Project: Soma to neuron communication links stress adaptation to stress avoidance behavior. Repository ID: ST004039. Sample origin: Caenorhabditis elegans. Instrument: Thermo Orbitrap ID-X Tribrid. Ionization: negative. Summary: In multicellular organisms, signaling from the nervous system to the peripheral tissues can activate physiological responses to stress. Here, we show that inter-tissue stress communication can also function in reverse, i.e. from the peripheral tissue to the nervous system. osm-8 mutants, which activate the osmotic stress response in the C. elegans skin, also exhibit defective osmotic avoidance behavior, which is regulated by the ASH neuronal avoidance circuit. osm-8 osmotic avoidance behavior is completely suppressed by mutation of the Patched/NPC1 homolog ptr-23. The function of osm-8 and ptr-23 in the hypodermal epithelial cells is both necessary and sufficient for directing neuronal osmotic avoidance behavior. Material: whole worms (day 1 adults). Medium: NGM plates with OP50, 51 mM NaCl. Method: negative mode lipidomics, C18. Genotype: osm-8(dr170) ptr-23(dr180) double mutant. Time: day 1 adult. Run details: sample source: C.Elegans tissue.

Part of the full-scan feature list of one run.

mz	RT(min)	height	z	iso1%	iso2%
265.1480	0.66	3.6e5	-	-	-
341.0988	0.66	2.6e5	-	-	-
473.2829	0.66	2.5e5	-	-	-
460.1360	0.66	2.1e5	-	-	-
357.1067	0.66	1.3e5	-	-	-
282.0843	0.66	1.3e5	-	-	-
295.0953	0.66	5.8e4	-	-	-
363.1213	0.66	5.4e4	-	-	-
267.0873	0.66	4.6e4	-	-	-
313.1404	0.66	4.5e4	-	-	-
355.1097	0.68	3.6e5	-	-	-
355.0104	0.68	2.7e5	-	-	-
278.9948	0.68	2.3e5	-	-	-
382.1287	0.68	1.9e5	-	-	-
275.0692	0.68	1.5e5	-	-	-
293.0797	0.68	1.3e5	-	-	-
333.1110	0.68	1.0e5	-	-	-
351.1213	0.68	9.3e4	1	35	-
265.1081	0.68	9.0e4	-	-	-
335.1267	0.68	8.0e4	-	-	-
349.1056	0.68	7.8e4	-	-	-
365.1007	0.68	7.8e4	-	-	-
277.0848	0.68	7.7e4	-	-	-
365.1369	0.68	7.4e4	-	-	-
291.0641	0.68	6.6e4	-	-	-
379.1761	0.68	6.5e4	-	-	-
323.0902	0.68	6.5e4	-	-	-
331.0953	0.68	6.3e4	-	-	-
307.0953	0.68	6.2e4	-	-	-
317.1160	0.68	5.9e4	-	-	-
277.0661	0.68	5.4e4	-	-	-
367.1162	0.68	5.4e4	-	-	-
321.1108	0.68	5.1e4	-	-	-
332.0589	0.68	4.9e4	-	-	-
311.0902	0.68	4.8e4	-	-	-
305.0797	0.68	4.8e4	-	-	-
395.1475	0.68	4.7e4	-	-	-
374.1090	0.68	4.3e4	-	-	-
277.1080	0.71	1.2e5	1	28	-
409.1633	0.71	8.4e4	-	-	-
